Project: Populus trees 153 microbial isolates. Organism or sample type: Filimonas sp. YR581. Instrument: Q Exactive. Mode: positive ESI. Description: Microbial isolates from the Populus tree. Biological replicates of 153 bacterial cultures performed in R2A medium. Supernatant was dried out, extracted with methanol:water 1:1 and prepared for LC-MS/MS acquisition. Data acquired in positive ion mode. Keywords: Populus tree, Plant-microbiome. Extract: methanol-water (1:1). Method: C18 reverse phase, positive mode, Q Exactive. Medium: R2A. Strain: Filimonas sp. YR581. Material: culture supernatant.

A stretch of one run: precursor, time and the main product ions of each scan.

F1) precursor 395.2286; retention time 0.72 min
136.039 | 4 / 198.076 | 5 / 215.139 | 9 / 232.174 | 4 / 233.150 | 8 / 293.150 | 4 / 309.181 | 7 / 310.184 | 48 / 311.160 | 100 / 311.186 | 10 / 312.164 | 12 / 340.195 | 10 / 341.171 | 17 / 358.206 | 15 / 359.182 | 15 / 359.208 | 5 / 376.216 | 5 / 377.192 | 4

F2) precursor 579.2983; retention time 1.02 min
116.070 | 2 / 129.102 | 2 / 173.128 | 2 / 188.071 | 3 / 199.118 | 2 / 225.087 | 6 / 346.172 | 5 / 356.182 | 9 / 398.204 | 3 / 400.218 | 2 / 417.246 | 7 / 424.219 | 3 / 441.245 | 3 / 459.256 | 100 / 460.259 | 16 / 495.245 | 3 / 543.277 | 9 / 579.299 | 41

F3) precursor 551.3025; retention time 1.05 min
129.102 | 3 / 188.071 | 28 / 205.097 | 11 / 282.156 | 3 / 288.203 | 4 / 300.168 | 6 / 318.177 | 12 / 330.119 | 7 / 387.235 | 9 / 389.251 | 3 / 413.251 | 13 / 431.261 | 100 / 432.265 | 14 / 467.251 | 4 / 471.256 | 3 / 479.213 | 3 / 515.283 | 7 / 551.306 | 8

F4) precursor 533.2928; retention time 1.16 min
175.119 | 13 / 221.129 | 2 / 371.240 | 11 / 383.241 | 2 / 395.240 | 12 / 413.251 | 100 / 414.254 | 15 / 497.272 | 4 / 515.282 | 5 / 533.293 | 23

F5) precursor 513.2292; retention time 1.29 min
110.071 | 3 / 143.118 | 3 / 156.077 | 4 / 189.124 | 9 / 210.113 | 3 / 221.128 | 6 / 231.134 | 3 / 267.134 | 100 / 268.138 | 10 / 297.145 | 9 / 309.145 | 4 / 315.155 | 22 / 357.166 | 23 / 375.176 | 3 / 400.195 | 3 / 441.188 | 3 / 459.197 | 14 / 477.208 | 5

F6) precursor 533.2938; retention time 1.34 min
129.102 | 2 / 175.119 | 13 / 221.129 | 2 / 371.240 | 10 / 395.240 | 13 / 396.221 | 2 / 413.251 | 100 / 414.254 | 14 / 497.272 | 4 / 515.282 | 5 / 533.293 | 23

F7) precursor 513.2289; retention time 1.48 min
110.071 | 3 / 129.102 | 3 / 156.077 | 5 / 189.123 | 8 / 210.113 | 4 / 221.129 | 4 / 231.134 | 3 / 235.119 | 3 / 253.130 | 3 / 267.134 | 100 / 268.138 | 10 / 297.144 | 8 / 309.145 | 6 / 315.155 | 20 / 333.165 | 3 / 357.166 | 20 / 459.197 | 9 / 477.209 | 3

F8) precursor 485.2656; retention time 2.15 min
129.066 | 2 / 132.102 | 30 / 141.066 | 2 / 175.119 | 2 / 197.128 | 70 / 198.132 | 4 / 225.123 | 11 / 243.134 | 100 / 244.138 | 7 / 371.240 | 9 / 485.272 | 6

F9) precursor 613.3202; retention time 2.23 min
140.082 | 3 / 199.119 | 3 / 231.113 | 5 / 259.108 | 8 / 380.193 | 6 / 390.203 | 7 / 434.240 | 2 / 451.267 | 6 / 458.240 | 5 / 475.266 | 4 / 493.277 | 100 / 494.280 | 17 / 577.298 | 6 / 613.319 | 32

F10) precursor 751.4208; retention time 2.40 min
518.293 | 10 / 589.367 | 3 / 601.367 | 3 / 631.378 | 100 / 632.381 | 21 / 638.334 | 3 / 715.400 | 5 / 751.420 | 21

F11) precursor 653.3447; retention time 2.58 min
216.123 | 8 / 229.155 | 100 / 263.139 | 29 / 279.134 | 14 / 280.118 | 21 / 298.129 | 9 / 307.129 | 12 / 313.155 | 30 / 315.170 | 8 / 337.139 | 8 / 341.150 | 21 / 343.165 | 44 / 361.176 | 45 / 371.160 | 24 / 379.187 | 25 / 389.171 | 18 / 407.182 | 9 / 569.260 | 8

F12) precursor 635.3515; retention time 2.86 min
230.139 | 12 / 231.170 | 29 / 243.134 | 22 / 293.150 | 47 / 305.150 | 21 / 321.145 | 96 / 323.160 | 48 / 333.145 | 79 / 351.155 | 100 / 369.166 | 31 / 387.176 | 13 / 418.234 | 12 / 434.229 | 45 / 446.229 | 16 / 464.239 | 34 / 551.307 | 35 / 563.308 | 27 / 581.318 | 28

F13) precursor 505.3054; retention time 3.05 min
120.081 | 2 / 136.076 | 6 / 183.149 | 3 / 229.155 | 100 / 230.158 | 7 / 231.170 | 3 / 240.087 | 2 / 249.160 | 10 / 253.166 | 6 / 258.098 | 3 / 314.219 | 8 / 341.135 | 2 / 461.287 | 13 / 462.290 | 3

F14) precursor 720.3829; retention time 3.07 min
195.113 | 3 / 216.123 | 3 / 245.113 | 2 / 263.139 | 23 / 264.143 | 2 / 279.171 | 8 / 289.154 | 3 / 297.181 | 4 / 307.165 | 6 / 315.191 | 2 / 325.176 | 3 / 360.192 | 100 / 361.195 | 14 / 441.221 | 2

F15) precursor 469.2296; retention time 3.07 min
110.071 | 10 / 202.134 | 7 / 230.129 | 100 / 231.133 | 10 / 248.140 | 8 / 258.124 | 16 / 276.134 | 6 / 279.145 | 6 / 292.129 | 5 / 310.140 | 12 / 338.135 | 8 / 343.213 | 16 / 361.224 | 11 / 389.219 | 59 / 390.222 | 10 / 407.229 | 52 / 408.233 | 8 / 451.219 | 7

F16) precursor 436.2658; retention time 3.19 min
120.081 | 8 / 168.102 | 19 / 182.118 | 12 / 189.076 | 100 / 190.079 | 7 / 242.139 | 74 / 243.142 | 5 / 251.137 | 6 / 256.154 | 43 / 260.149 | 20 / 270.133 | 5 / 274.165 | 15 / 281.186 | 6 / 288.144 | 51 / 302.160 | 23 / 323.121 | 7 / 327.192 | 19 / 401.229 | 5

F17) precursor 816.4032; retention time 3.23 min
229.155 | 100 / 230.158 | 8 / 280.118 | 8 / 327.134 | 8 / 328.223 | 10 / 377.150 | 13 / 405.145 | 28 / 407.161 | 46 / 417.144 | 13 / 425.171 | 38 / 435.155 | 53 / 436.159 | 9 / 443.182 | 20 / 453.166 | 41 / 471.177 | 15 / 504.213 | 21 / 534.224 | 32 / 552.235 | 13

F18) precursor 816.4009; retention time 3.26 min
229.155 | 100 / 230.159 | 8 / 280.118 | 7 / 328.224 | 8 / 377.150 | 14 / 405.145 | 27 / 407.160 | 39 / 425.171 | 27 / 435.155 | 51 / 436.159 | 6 / 443.182 | 13 / 453.166 | 33 / 471.176 | 9 / 473.276 | 12 / 504.212 | 17 / 534.223 | 25 / 535.226 | 6 / 552.234 | 10

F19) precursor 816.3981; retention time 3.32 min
229.155 | 100 / 230.158 | 7 / 280.118 | 8 / 328.223 | 7 / 377.150 | 14 / 405.145 | 35 / 407.160 | 42 / 417.144 | 8 / 425.171 | 31 / 435.155 | 59 / 436.157 | 9 / 443.180 | 15 / 453.166 | 35 / 462.220 | 6 / 471.175 | 13 / 473.191 | 8 / 504.213 | 24 / 534.223 | 32

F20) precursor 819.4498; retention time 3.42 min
195.113 | 2 / 197.128 | 2 / 263.139 | 18 / 279.170 | 3 / 297.181 | 2 / 307.165 | 3 / 325.176 | 5 / 342.165 | 3 / 360.192 | 100 / 361.195 | 11 / 406.234 | 3 / 459.260 | 4

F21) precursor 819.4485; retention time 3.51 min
195.113 | 2 / 197.128 | 2 / 263.139 | 19 / 279.170 | 3 / 297.181 | 2 / 307.165 | 4 / 325.176 | 3 / 360.192 | 100 / 361.195 | 11 / 376.223 | 2 / 406.234 | 4 / 459.260 | 4

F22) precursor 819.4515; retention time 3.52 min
195.113 | 2 / 197.128 | 3 / 263.139 | 19 / 279.170 | 4 / 307.165 | 4 / 325.175 | 3 / 360.192 | 100 / 361.195 | 12 / 406.234 | 3 / 424.245 | 2 / 459.260 | 4

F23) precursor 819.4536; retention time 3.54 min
195.113 | 3 / 197.128 | 2 / 263.139 | 19 / 279.170 | 3 / 307.165 | 4 / 325.176 | 4 / 360.192 | 100 / 361.195 | 11 / 406.233 | 3 / 459.260 | 4

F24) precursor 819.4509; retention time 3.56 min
195.113 | 2 / 197.129 | 2 / 263.139 | 19 / 279.170 | 4 / 307.166 | 3 / 325.176 | 3 / 360.192 | 100 / 361.195 | 11 / 376.223 | 2 / 406.233 | 4 / 424.245 | 2 / 459.261 | 4

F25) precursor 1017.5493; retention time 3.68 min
197.129 | 4 / 263.139 | 25 / 307.129 | 4 / 360.192 | 100 / 361.195 | 11 / 406.197 | 10 / 431.229 | 8 / 461.240 | 6 / 475.256 | 15 / 505.265 | 22 / 523.276 | 4 / 530.297 | 4 / 541.287 | 7 / 560.307 | 5 / 574.324 | 18 / 575.327 | 4 / 604.334 | 19 / 640.355 | 9

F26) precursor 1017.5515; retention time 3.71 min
263.139 | 23 / 307.129 | 6 / 360.192 | 100 / 361.195 | 13 / 406.198 | 9 / 431.229 | 8 / 459.260 | 4 / 461.240 | 12 / 475.255 | 15 / 505.266 | 23 / 506.269 | 4 / 523.276 | 4 / 530.298 | 5 / 541.286 | 7 / 560.308 | 5 / 574.323 | 23 / 604.334 | 15 / 640.356 | 11

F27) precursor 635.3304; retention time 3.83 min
112.076 | 10 / 213.138 | 5 / 214.108 | 5 / 229.155 | 100 / 230.159 | 7 / 232.118 | 9 / 245.129 | 5 / 246.113 | 6 / 259.144 | 13 / 269.129 | 7 / 287.139 | 8 / 315.171 | 4 / 325.176 | 14 / 343.165 | 21 / 371.160 | 19 / 372.164 | 4 / 376.223 | 6 / 599.308 | 6

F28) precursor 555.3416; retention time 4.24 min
120.081 | 24 / 162.091 | 32 / 212.092 | 100 / 213.095 | 9 / 229.155 | 12 / 230.158 | 8 / 233.165 | 31 / 234.169 | 8 / 245.186 | 11 / 257.165 | 10 / 261.160 | 15 / 275.175 | 52 / 276.179 | 20 / 303.170 | 13 / 311.175 | 8 / 325.176 | 37 / 327.211 | 9 / 359.196 | 10

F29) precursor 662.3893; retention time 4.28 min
120.081 | 2 / 175.119 | 3 / 200.128 | 3 / 228.123 | 6 / 229.155 | 4 / 253.166 | 5 / 263.139 | 2 / 286.129 | 1 / 305.161 | 6 / 341.135 | 3 / 401.287 | 4 / 418.245 | 3 / 497.309 | 5 / 515.319 | 18 / 516.323 | 3 / 548.356 | 24 / 549.358 | 6 / 662.388 | 100

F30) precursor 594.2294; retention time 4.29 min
120.081 | 3 / 142.050 | 2 / 166.086 | 4 / 198.091 | 5 / 214.086 | 3 / 226.108 | 19 / 242.081 | 12 / 260.092 | 27 / 261.095 | 3 / 272.113 | 59 / 273.116 | 5 / 306.097 | 100 / 307.101 | 10

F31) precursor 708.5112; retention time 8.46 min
111.080 | 2 / 123.042 | 4 / 123.081 | 3 / 439.204 | 7 / 495.266 | 68 / 496.270 | 13 / 551.329 | 100 / 552.332 | 23 / 607.391 | 67 / 607.441 | 3 / 608.395 | 14 / 663.453 | 15 / 664.457 | 3
